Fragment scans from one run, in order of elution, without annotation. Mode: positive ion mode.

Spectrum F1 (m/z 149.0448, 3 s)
strong (>30%): 149.0444 93.0371 91.0578
medium (5-30%): 138.9865 121.0286 115.9702 75.0267 73.0473 65.0391

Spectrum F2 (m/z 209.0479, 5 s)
strong (>30%): 203.9386 143.9646
medium (5-30%): 209.0475 185.9281 171.1578

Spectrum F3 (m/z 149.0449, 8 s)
strong (>30%): 149.0446 121.0286 93.0374 91.0579 73.0474
medium (5-30%): 138.9859 121.0393 115.9700 75.0269 65.0391

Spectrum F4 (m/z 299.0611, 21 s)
strong (>30%): 299.0629
medium (5-30%): 285.0277 283.0297 235.0675 137.0658 136.0615 91.0576 86.0967 70.8812

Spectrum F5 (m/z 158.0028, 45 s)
strong (>30%): 125.0026 97.0080
medium (5-30%): 106.9923 78.9975 72.0813
weak (<5%): 148.0181 130.0648 113.0603

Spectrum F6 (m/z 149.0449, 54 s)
strong (>30%): 149.0445 121.0290 93.0370 91.0579 73.0475
medium (5-30%): 133.0152 121.0381 115.9704 113.9990 95.1203 75.0267

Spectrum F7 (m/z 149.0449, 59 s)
strong (>30%): 149.0443 121.0288 93.0377 91.0578 75.0267 73.0472
medium (5-30%): 124.9525 115.9700 65.0392

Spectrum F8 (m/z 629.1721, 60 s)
strong (>30%): 369.0547 359.0715
medium (5-30%): 601.1754 341.0637 303.3275 221.0350
weak (<5%): 564.6992 405.7675 256.1035 61.0230

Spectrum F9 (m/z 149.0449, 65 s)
strong (>30%): 149.0444 121.0286 115.9697 93.0373 91.0578 73.0473
medium (5-30%): 138.9858 121.0647 121.0387 116.9663 75.0268 65.0393

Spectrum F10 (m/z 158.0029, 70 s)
strong (>30%): 125.0026 97.0080
medium (5-30%): 106.9923 78.9976
weak (<5%): 148.0183 113.0599 86.0970 72.0814

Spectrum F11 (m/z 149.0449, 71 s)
strong (>30%): 149.0442 121.0285 115.9701 93.0373 91.0576 73.0474
medium (5-30%): 143.9770 138.9864 116.9667 75.0266 65.0392

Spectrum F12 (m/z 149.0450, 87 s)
strong (>30%): 149.0448 121.0285 93.0374 91.0581 73.0473
medium (5-30%): 138.9862 136.9102 116.9665 115.9703 75.0266 65.0394 58.9609 56.0194

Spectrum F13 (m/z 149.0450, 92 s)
strong (>30%): 149.0443 121.0288 115.9698 93.0374 91.0580 73.0473
medium (5-30%): 138.9853 121.0389 116.9663 79.9492 75.0268

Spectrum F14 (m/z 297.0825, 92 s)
strong (>30%): 285.0286 283.0292 266.9985 265.0195 91.0578 70.0656
medium (5-30%): 281.0533 268.9956 115.9917 73.0471 58.9065

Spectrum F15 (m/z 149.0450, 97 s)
strong (>30%): 149.0446 121.0286 93.0373 91.0579 73.0474
medium (5-30%): 116.9662 115.9703 96.9009 93.0704 85.0958 75.0267 65.0392

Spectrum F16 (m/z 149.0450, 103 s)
strong (>30%): 149.0445 121.0286 93.0370 91.0579 73.0474
medium (5-30%): 138.9868 121.0382 115.9703 75.0266 65.0390

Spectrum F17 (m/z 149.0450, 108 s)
strong (>30%): 149.0447 121.0285 93.0374 91.0579 73.0473
medium (5-30%): 115.9703 75.0267 65.0392

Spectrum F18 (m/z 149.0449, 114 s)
strong (>30%): 149.0446 121.0284 93.0374 91.0579 73.0473
medium (5-30%): 138.9863 121.0386 115.9700 75.0266 65.0391 58.0445

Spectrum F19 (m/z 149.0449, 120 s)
strong (>30%): 149.0440 121.0284 93.0372 91.0579 73.0474
medium (5-30%): 121.0639 121.0380 116.9665 115.9701 75.0266 65.0390

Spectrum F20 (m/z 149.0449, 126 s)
strong (>30%): 149.0447 121.0284 93.0374 91.0579 75.0267 73.0474
medium (5-30%): 140.9723 115.9703 65.0392

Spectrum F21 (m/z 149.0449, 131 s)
strong (>30%): 149.0442 121.0287 93.0372 91.0578 73.0473
medium (5-30%): 138.9869 125.9674 121.0481 115.9702 75.0266 55.9983

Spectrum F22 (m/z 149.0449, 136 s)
strong (>30%): 149.0441 121.0285 93.0372 91.0579 73.0473
medium (5-30%): 121.0385 115.9702 89.8911 75.0263 65.0390

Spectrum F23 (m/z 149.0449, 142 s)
strong (>30%): 149.0442 121.0284 93.0374 91.0578 73.0472
medium (5-30%): 138.9860 121.0385 115.9700 75.0266

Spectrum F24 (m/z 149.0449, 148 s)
strong (>30%): 149.0445 121.0288 93.0370 91.0579 73.0473
medium (5-30%): 131.8222 116.9660 115.9707 75.0263 54.0562

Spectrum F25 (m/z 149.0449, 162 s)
strong (>30%): 149.0451 121.0284 93.0369 91.0578 73.0471
medium (5-30%): 129.8306 115.9697 93.8884 75.0265 66.8957 65.0393 60.9649

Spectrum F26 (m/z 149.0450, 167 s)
strong (>30%): 149.0450 121.0287 93.0367 91.0580 73.0472
medium (5-30%): 138.9873 115.9700 75.0266 65.0393

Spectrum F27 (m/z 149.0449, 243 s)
strong (>30%): 149.0440 121.0289 93.0367 91.0580 73.0473
medium (5-30%): 136.0031 134.8337 121.0385 105.8671 75.0268 65.0393

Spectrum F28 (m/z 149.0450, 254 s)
strong (>30%): 149.0450 121.0289 93.0369 91.0579 73.0473
medium (5-30%): 121.0384 108.0145 93.0699 75.0268 70.0904 65.0394

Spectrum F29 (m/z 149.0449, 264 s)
strong (>30%): 149.0449 121.0286 93.0369 91.0579 75.0268 73.0474
medium (5-30%): 121.0379 111.0447 65.0395 54.0491

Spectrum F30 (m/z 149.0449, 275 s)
strong (>30%): 149.0435 121.0285 91.0581 65.0393
medium (5-30%): 121.0399 111.0448 107.0856 93.0366 75.0265 73.0473

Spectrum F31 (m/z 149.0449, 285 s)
strong (>30%): 149.0450 121.0286 93.0369 91.0579 75.0265 73.0472
medium (5-30%): 114.0863 111.0442 85.9788 77.9615 65.0392

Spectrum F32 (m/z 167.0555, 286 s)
strong (>30%): 167.0556 121.0846 99.0653 84.9600 83.1093

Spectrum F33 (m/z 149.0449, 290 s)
strong (>30%): 149.0452 121.0285 93.0367 91.0581 73.0473
medium (5-30%): 121.0383 115.9703 75.0268 66.0860 65.0391

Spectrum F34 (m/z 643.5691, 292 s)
strong (>30%): 304.2997 91.0547
medium (5-30%): 212.2373 58.0658

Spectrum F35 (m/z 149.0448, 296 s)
strong (>30%): 149.0451 121.0288 93.0369 91.0578
medium (5-30%): 121.0386 115.9710 75.0266 73.0473

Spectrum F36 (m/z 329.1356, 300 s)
strong (>30%): 329.1357
medium (5-30%): 98.9845
weak (<5%): 98.9915

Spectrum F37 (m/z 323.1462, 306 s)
strong (>30%): 323.1467
medium (5-30%): 300.0622 220.1796 220.1454 160.1672 158.9535 143.9965 132.1119

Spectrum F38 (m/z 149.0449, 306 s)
strong (>30%): 149.0445 121.0287 93.0371 91.0579
medium (5-30%): 121.0385 93.0705 75.0266 73.0474 58.9663 56.9237

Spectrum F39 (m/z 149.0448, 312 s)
strong (>30%): 149.0451 121.0287 93.0370 91.0579 73.0473
medium (5-30%): 75.0265 65.0391

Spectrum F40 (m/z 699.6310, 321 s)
strong (>30%): 332.3309 91.0547
medium (5-30%): 240.2685 58.0658

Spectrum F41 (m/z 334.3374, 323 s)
strong (>30%): 334.3376 92.0580 91.0547
medium (5-30%): 242.2752 241.2719 93.0613 59.0692 58.0658
weak (<5%): 240.2683 218.8752

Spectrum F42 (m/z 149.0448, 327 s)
strong (>30%): 149.0445 121.0283 93.0366 91.0578
medium (5-30%): 121.0384 75.0265 73.0472 65.0392

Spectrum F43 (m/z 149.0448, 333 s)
strong (>30%): 149.0450 121.0285 91.0579 73.0474
medium (5-30%): 131.9961 121.0381 93.0371 75.0267 65.0393 53.0593

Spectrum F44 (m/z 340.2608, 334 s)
strong (>30%): 98.9846 74.0970
medium (5-30%): 57.0705
weak (<5%): 163.8728

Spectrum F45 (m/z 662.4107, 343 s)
strong (>30%): 74.0971
medium (5-30%): 301.8034 57.0707
weak (<5%): 406.3842 398.0042 394.0745 211.2404 147.8726

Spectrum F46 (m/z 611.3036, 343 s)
strong (>30%): 611.3032
medium (5-30%): 500.2081 422.8066 357.2231 313.2611 303.3221 251.0483 210.0881 110.0337 80.9998
weak (<5%): 64.8851

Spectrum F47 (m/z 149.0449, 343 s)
strong (>30%): 149.0447 121.0289 93.0365 91.0580 73.0473
medium (5-30%): 133.9148 121.0377 98.9407 75.0266 65.0391

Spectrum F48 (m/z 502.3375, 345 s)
strong (>30%): 74.0970
medium (5-30%): 169.0835 66.9643 57.0706

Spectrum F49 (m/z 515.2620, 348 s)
strong (>30%): 515.2620
medium (5-30%): 454.6806 375.4483 222.2821 54.0608

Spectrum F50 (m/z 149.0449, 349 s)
strong (>30%): 121.0286 91.0579 65.0392
medium (5-30%): 149.0452 121.0397 111.0442 93.0377 75.0266 73.0474

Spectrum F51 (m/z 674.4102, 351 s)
strong (>30%): 74.0970
medium (5-30%): 116.8566 57.0706 51.0523
weak (<5%): 303.7741 77.0028 75.9969

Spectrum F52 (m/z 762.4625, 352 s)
strong (>30%): 74.0971
medium (5-30%): 527.3160 287.7892 57.0706
weak (<5%): 290.7669 83.0382

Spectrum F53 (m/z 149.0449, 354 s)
strong (>30%): 121.0287 91.0580 65.0393
medium (5-30%): 149.0450 145.9631 140.1852 121.0385 111.0441 93.0344 73.0472 50.9386

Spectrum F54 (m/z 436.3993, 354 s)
strong (>30%): 219.3790 74.0970
medium (5-30%): 303.3347 159.3264 154.2622 74.3727 64.4019 57.0706
weak (<5%): 55.5886

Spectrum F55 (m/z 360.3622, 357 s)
strong (>30%): 360.3629 268.2985 219.9494 91.0548 58.0658
medium (5-30%): 303.3196 162.0011 130.0210 83.0095

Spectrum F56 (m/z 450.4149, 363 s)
strong (>30%): 74.0970
medium (5-30%): 219.3547 57.0704
weak (<5%): 125.8786 103.5384

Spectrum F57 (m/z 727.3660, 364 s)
strong (>30%): 727.3661
medium (5-30%): 210.0858 123.0418 110.0341
weak (<5%): 363.0393 283.9287 226.0948

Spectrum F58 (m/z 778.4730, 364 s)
strong (>30%): 218.1998 74.0970
medium (5-30%): 303.3275 57.0705
weak (<5%): 232.7527 181.1027 54.0070

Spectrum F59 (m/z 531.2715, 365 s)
strong (>30%): 531.2704
medium (5-30%): 217.9666 217.9401 210.0863
weak (<5%): 303.3302 212.0011 179.0630 110.0342 79.8792 59.0290

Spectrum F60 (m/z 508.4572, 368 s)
strong (>30%): 74.0971
medium (5-30%): 303.3322 218.1086 218.0818 57.0705
weak (<5%): 143.0258

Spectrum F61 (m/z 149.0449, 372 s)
strong (>30%): 149.0444 121.0286 93.0369 91.0578 81.0700 73.0472 65.0395
medium (5-30%): 111.0440

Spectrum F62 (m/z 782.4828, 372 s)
strong (>30%): 218.1649 184.0735 74.0971
medium (5-30%): 303.3480 303.3153 202.8245 86.0970 57.0707

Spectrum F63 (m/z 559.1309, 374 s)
strong (>30%): 559.1307
medium (5-30%): 428.4060 303.3317 257.0477

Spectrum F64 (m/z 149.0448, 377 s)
strong (>30%): 125.4315 121.0283 109.1606 91.0576 80.7874 55.3036

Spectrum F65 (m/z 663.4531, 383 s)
strong (>30%): 551.3276 495.2655 439.2029 383.1405 327.0779
medium (5-30%): 607.3878 57.0706
weak (<5%): 495.1822 251.0469 81.0203 55.0285

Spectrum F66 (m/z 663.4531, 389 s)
strong (>30%): 551.3285 495.2657 439.2031 383.1405 327.0778
medium (5-30%): 607.3912 57.0706
weak (<5%): 251.0467 147.1169 55.0279

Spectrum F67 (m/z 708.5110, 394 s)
strong (>30%): 607.3904 551.3276 495.2655 439.2035 383.1406
medium (5-30%): 663.4507 327.0783 303.3359 57.0706
weak (<5%): 412.7277 338.2990 147.1172 78.0518 55.0284

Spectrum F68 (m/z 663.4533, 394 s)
strong (>30%): 551.3286 495.2654 439.2033 383.1405 327.0779
medium (5-30%): 607.3845 219.2693 57.0706
weak (<5%): 551.4256 251.0464 55.0283

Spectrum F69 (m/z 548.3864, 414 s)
strong (>30%): 218.0842 74.0970
medium (5-30%): 218.1161 57.0705
weak (<5%): 303.3459 218.0543 61.0928

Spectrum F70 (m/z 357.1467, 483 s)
strong (>30%): 357.1466
medium (5-30%): 303.3155 218.0706 218.0395 218.0203 218.0002 217.9796
weak (<5%): 277.1928 222.2430 78.0726 69.0696 52.9947

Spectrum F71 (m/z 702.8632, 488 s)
strong (>30%): 226.9513 158.9641 90.9771
weak (<5%): 362.9254 315.6667 303.3378 124.0855 123.0861

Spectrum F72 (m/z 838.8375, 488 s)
strong (>30%): 226.9514 158.9642 90.9771
medium (5-30%): 430.9117 362.9265 218.8250 218.7984
weak (<5%): 440.1692 303.3244 294.9387 291.7860 226.9258

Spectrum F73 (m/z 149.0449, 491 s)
strong (>30%): 149.0449 121.0284 93.0369 91.0574 73.0474
medium (5-30%): 121.0387

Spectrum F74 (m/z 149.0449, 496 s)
strong (>30%): 149.0451 121.0287 93.0371 91.0579 73.0475 65.0392
medium (5-30%): 121.0392 75.0270

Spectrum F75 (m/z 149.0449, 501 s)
strong (>30%): 149.0445 121.0281 93.0367 91.0577 75.0265 73.0472
medium (5-30%): 131.9746 121.0386 116.9723 113.9639 97.0748 97.0669 72.9377 65.0391

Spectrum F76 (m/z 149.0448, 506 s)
strong (>30%): 149.0450 121.0288 93.0372 91.0581 75.0270 73.0476
medium (5-30%): 115.9702 107.9064 96.0586 72.9380 65.0394

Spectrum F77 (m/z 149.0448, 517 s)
strong (>30%): 149.0448 121.0285 107.9060 93.0369 91.0579 75.0266 73.0473 65.0391
medium (5-30%): 143.9269 121.0384 115.9702 113.9633 83.9574 72.9378

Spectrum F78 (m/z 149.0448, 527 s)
strong (>30%): 149.0449 121.0286 115.9702 93.0369 91.0579 75.0268 73.0472
medium (5-30%): 143.9267 139.9815 121.0390 107.9060 65.0392 60.9440

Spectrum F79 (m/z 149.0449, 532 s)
strong (>30%): 149.0443 121.0286 93.0370 91.0578 73.0472
medium (5-30%): 143.9267 138.9863 134.9267 121.0383 116.9666 115.9702 107.9063 80.9049 75.0266

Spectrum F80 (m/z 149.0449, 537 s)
strong (>30%): 149.0443 121.0286 107.9063 93.0372 91.0579 73.0476
medium (5-30%): 138.9857 125.9165 121.0375 116.9663 115.9699 75.0266 65.0392 52.0307

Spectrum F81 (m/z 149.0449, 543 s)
strong (>30%): 149.0447 121.0288 93.0372 91.0579 73.0473
medium (5-30%): 143.9274 121.0380 115.9702 107.9062 75.0266 65.0392

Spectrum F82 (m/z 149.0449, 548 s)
strong (>30%): 149.0448 121.0285 93.0370 91.0580 75.0266 73.0472
medium (5-30%): 143.9272 121.0389 116.9661 115.9697 107.9060 73.9449

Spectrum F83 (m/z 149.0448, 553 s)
strong (>30%): 149.0444 121.0288 93.0374 91.0579 73.0473
medium (5-30%): 138.9855 121.0378 116.9666 115.9701 111.0449 107.9061 95.9880 75.0268 65.0390

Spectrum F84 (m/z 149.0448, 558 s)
strong (>30%): 149.0449 121.0288 93.0371 91.0579 73.0474
medium (5-30%): 121.0645 121.0377 116.9661 115.9702 107.9060 107.0848 76.0431 75.0265 65.0389

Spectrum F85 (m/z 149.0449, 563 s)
strong (>30%): 149.0441 121.0285 93.0374 91.0579 73.0473
medium (5-30%): 143.9260 121.0389 121.0194 116.9666 115.9703 90.0905 81.0846 75.0267

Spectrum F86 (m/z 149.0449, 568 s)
strong (>30%): 149.0449 121.0290 93.0372 91.0580 75.0267 73.0474
medium (5-30%): 146.8185 121.0382 115.9704 107.9063 65.0391

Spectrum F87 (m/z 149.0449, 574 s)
strong (>30%): 149.0444 121.0286 93.0373 91.0579 75.0267 73.0474
medium (5-30%): 116.9661 115.9701 69.0161 65.0392

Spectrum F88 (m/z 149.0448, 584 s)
strong (>30%): 149.0446 121.0284 93.0374 91.0580 73.0474
medium (5-30%): 121.0392 115.9705 111.0458 100.9636 75.0267 65.0393

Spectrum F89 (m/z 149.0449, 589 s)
strong (>30%): 149.0446 121.0286 93.0372 91.0579 73.0475
medium (5-30%): 145.0197 143.9267 121.0388 115.9705 109.0988 75.0267 65.0392

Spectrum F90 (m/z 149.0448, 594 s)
strong (>30%): 149.0442 121.0286 93.0373 91.0579 75.0268 73.0473
medium (5-30%): 138.9859 116.9663 115.9703 74.8829

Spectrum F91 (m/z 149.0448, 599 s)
strong (>30%): 149.0444 121.0293 93.0370 91.0578 73.0474
medium (5-30%): 121.0381 116.9658 116.0622 115.9706 75.0269 65.0389

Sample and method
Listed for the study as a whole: Botrytis cinerea, Bacillus subtilis
Instrument: Q Exactive HF
Sample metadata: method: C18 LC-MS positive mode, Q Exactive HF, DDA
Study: Botrytis-Bacillus - Interaction
